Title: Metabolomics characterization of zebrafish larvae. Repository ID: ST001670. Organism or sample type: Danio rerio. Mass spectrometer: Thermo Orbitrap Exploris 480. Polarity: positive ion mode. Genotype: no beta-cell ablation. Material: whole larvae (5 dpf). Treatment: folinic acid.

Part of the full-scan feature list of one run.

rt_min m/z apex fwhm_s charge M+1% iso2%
2.21 236.165 8.3e4 5 - - -
2.21 596.416 7.4e4 4 - - -
2.22 272.222 1.6e5 8 - - -
2.22 344.279 8.8e4 8 - - -
2.22 315.196 8.3e4 5 - - -
2.23 314.132 8.2e4 5 - - -
2.23 329.215 7.8e4 10 - - -
2.23 538.244 7.7e4 6 - - -
2.24 326.196 7.0e5 6 - - -
2.24 318.173 2.7e5 8 - - -
2.24 564.321 2.6e5 5 1 34 -
2.24 385.274 2.5e5 8 - - -
2.24 296.152 1.2e5 5 - - -
2.24 249.221 1.1e5 5 - - -
2.25 407.302 5.6e5 5 1 22 -
2.25 449.349 1.1e5 8 - - -
2.26 250.119 1.4e5 5 - - -
2.27 555.296 7.3e5 4 1 31 36
2.27 387.139 6.4e5 5 - - -
2.27 497.293 6.0e5 4 1 34 -
2.27 313.237 5.6e5 7 1 17 -
2.27 342.227 5.3e5 5 1 21 -
2.27 475.340 5.3e5 4 1 29 -
2.27 328.212 4.4e5 8 - - -
2.27 269.086 3.4e5 5 - - -
2.27 283.190 3.3e5 9 - - -
2.27 281.211 3.2e5 6 - - -
2.27 751.510 3.1e5 4 1 58 -
2.27 317.211 2.8e5 3 - - -
2.27 453.357 2.7e5 4 1 26 -
2.27 221.117 2.6e5 8 - - -
2.27 209.117 2.6e5 5 - - -
2.27 265.180 2.6e5 5 - - -
2.27 406.205 2.6e5 5 - - -
2.27 237.112 2.6e5 4 - - -
2.27 293.211 2.5e5 5 - - -
2.27 329.153 2.4e5 5 - - -
2.27 251.164 2.4e5 8 - - -
2.27 277.216 2.2e5 8 - - -
2.27 398.241 2.0e5 6 - - -
2.27 300.217 2.0e5 5 - - -
2.27 431.068 2.0e5 3 - - -
2.27 539.277 2.0e5 5 - - -
2.27 255.195 1.9e5 8 - - -
2.27 328.248 1.8e5 5 - - -
2.27 403.134 1.7e5 3 - - -
2.27 251.201 1.7e5 16 - - -
2.27 381.315 1.7e5 5 - - -
2.27 304.175 1.6e5 22 - - -
2.27 310.200 1.6e5 5 - - -
2.27 344.207 1.6e5 3 - - -
2.27 309.170 1.5e5 10 - - -
2.27 229.080 1.4e5 3 - - -
2.27 342.153 1.4e5 5 - - -
2.27 193.101 1.4e5 3 - - -
2.27 159.117 1.4e5 4 - - -
2.27 574.315 1.3e5 7 - - -
2.27 209.096 1.3e5 4 - - -
2.27 286.238 1.3e5 11 - - -
2.27 239.201 1.3e5 8 - - -
2.27 484.400 1.3e5 5 - - -
2.27 314.232 1.3e5 5 - - -
2.27 341.196 1.2e5 13 - - -
2.27 302.160 1.2e5 9 - - -
2.27 356.243 1.2e5 5 - - -
2.27 298.201 1.1e5 7 - - -
2.27 505.086 1.1e5 5 - - -
2.27 291.232 1.1e5 4 - - -
2.27 558.134 1.1e5 5 - - -
2.27 473.338 1.1e5 5 1 32 -
2.27 370.259 1.1e5 7 - - -
2.27 236.128 1.1e5 4 - - -
2.27 452.374 1.1e5 3 - - -
2.27 233.154 1.0e5 11 - - -
2.27 434.312 1.0e5 7 - - -
2.27 337.200 1.0e5 9 - - -
2.27 369.182 9.8e4 4 - - -
2.27 340.212 9.7e4 7 - - -
2.27 706.510 9.7e4 18 - - -
2.27 137.587 9.4e4 5 - - -
2.27 571.271 9.3e4 4 - - -
2.27 392.255 9.3e4 5 - - -
2.27 532.330 9.2e4 4 - - -
2.27 337.237 9.0e4 9 - - -
2.27 578.372 9.0e4 5 - - -
2.27 161.096 8.0e4 4 - - -
2.27 447.099 7.9e4 3 - - -
2.27 549.329 7.7e4 3 - - -
2.27 398.221 7.6e4 5 - - -
2.29 295.190 7.0e5 13 1 19 -
2.29 372.128 6.6e5 3 1 24 -
2.29 506.192 6.3e5 5 1 31 -
2.29 415.212 6.1e5 7 1 26 -
2.29 277.180 5.9e5 7 1 16 -
2.29 389.112 4.7e5 7 1 28 15
2.29 284.122 4.6e5 3 - - -
2.29 297.243 4.3e5 7 1 16 -
2.29 293.175 3.9e5 6 - - -
2.29 432.237 3.8e5 6 1 31 -
2.29 294.206 3.6e5 5 1 21 -
2.29 313.201 3.4e5 7 - - -
2.29 564.356 3.3e5 5 1 30 -
2.29 288.217 3.0e5 9 - - -
2.29 311.222 3.0e5 9 - - -
2.29 358.222 3.0e5 6 - - -
2.29 249.185 2.8e5 9 - - -
2.29 390.194 2.8e5 6 - - -
2.29 279.196 2.5e5 5 - - -
2.29 258.170 2.5e5 10 - - -
2.29 222.103 2.5e5 3 - - -
2.29 274.084 2.4e5 3 - - -
2.29 349.274 2.4e5 3 - - -
2.29 257.057 2.3e5 4 - - -
2.29 87.625 2.3e5 23 - - -
2.29 307.190 2.3e5 9 - - -
2.29 237.185 2.1e5 10 - - -
2.29 427.353 2.0e5 3 - - -
2.29 327.217 2.0e5 10 - - -
2.29 812.544 2.0e5 8 - - -
2.29 452.322 2.0e5 4 - - -
2.29 316.248 1.9e5 9 - - -
2.29 299.185 1.9e5 9 - - -
2.29 323.185 1.9e5 5 - - -
2.29 357.049 1.8e5 7 - - -
2.29 241.180 1.8e5 7 - - -
2.29 286.201 1.8e5 8 - - -
2.29 863.636 1.8e5 5 - - -
2.29 297.206 1.7e5 8 - - -
2.29 822.593 1.7e5 3 - - -
2.29 314.196 1.6e5 7 - - -
2.29 323.222 1.6e5 3 - - -
2.29 294.137 1.6e5 3 - - -
2.29 345.185 1.5e5 7 - - -
2.29 484.116 1.4e5 4 - - -
2.29 201.033 1.4e5 3 - - -
2.29 663.455 1.4e5 21 - - -
2.29 232.170 1.3e5 6 - - -
2.29 337.142 1.3e5 12 - - -
2.29 621.400 1.3e5 5 - - -
2.29 299.222 1.3e5 6 - - -
2.29 680.481 1.3e5 9 - - -
2.29 358.259 1.3e5 13 - - -
2.29 406.138 1.2e5 5 - - -
2.29 283.227 1.2e5 3 - - -
2.29 270.106 1.2e5 17 - - -
2.29 623.504 1.1e5 5 - - -
2.29 223.112 1.1e5 5 - - -
2.29 326.232 1.1e5 9 - - -
2.29 734.540 1.1e5 4 - - -
2.29 265.216 1.1e5 4 - - -
2.29 263.201 1.0e5 9 - - -
2.29 852.605 1.0e5 7 - - -
2.29 414.285 9.8e4 4 - - -
2.29 682.540 9.6e4 4 - - -
2.29 346.259 9.4e4 16 - - -
2.29 247.168 9.4e4 7 - - -
2.29 415.037 9.1e4 3 - - -
2.29 301.216 9.0e4 9 - - -
2.29 291.159 8.9e4 11 - - -
2.29 319.227 8.8e4 9 - - -
2.29 415.321 8.8e4 5 - - -
2.29 305.211 8.6e4 5 - - -
2.29 374.217 8.4e4 12 - - -
2.29 289.180 8.3e4 3 - - -
2.29 275.201 8.2e4 11 - - -
2.29 464.302 8.1e4 3 - - -
2.29 346.187 7.9e4 15 - - -
2.29 429.089 7.7e4 8 - - -
2.29 460.270 7.3e4 3 - - -
2.29 676.499 7.3e4 7 - - -
2.30 317.026 1.4e5 6 - - -
2.30 256.154 1.2e5 9 - - -
2.30 275.164 8.8e4 7 - - -
2.31 187.126 2.0e5 10 - - -
2.32 239.082 2.0e5 7 - - -
2.32 165.078 1.9e5 6 - - -
2.32 97.835 1.9e5 3 - - -
2.32 330.181 1.8e5 5 - - -
2.32 308.207 1.3e5 7 - - -
2.32 178.035 8.6e4 5 - - -
2.32 274.238 7.1e4 15 - - -
2.33 339.253 3.2e5 11 - - -
2.33 302.150 2.5e5 6 - - -
2.33 327.134 2.4e5 5 - - -
2.33 181.073 1.5e5 5 - - -
2.33 270.170 1.4e5 7 - - -
2.33 332.280 1.0e5 7 - - -
2.33 382.244 8.9e4 5 - - -
2.34 432.253 2.4e5 5 - - -
2.34 97.947 1.4e5 6 - - -
2.34 418.235 1.3e5 4 - - -
2.34 758.626 8.0e4 9 - - -
2.35 404.220 7.3e5 5 1 19 -
2.35 166.086 6.9e5 8 - - -
2.35 171.138 6.9e5 5 1 11 -
2.35 211.169 6.4e5 5 - - -
2.35 584.605 6.3e5 9 - - -
2.35 854.496 5.6e5 7 1 57 -
2.35 255.159 5.4e5 5 1 12 -
2.35 294.227 4.8e5 5 - - -
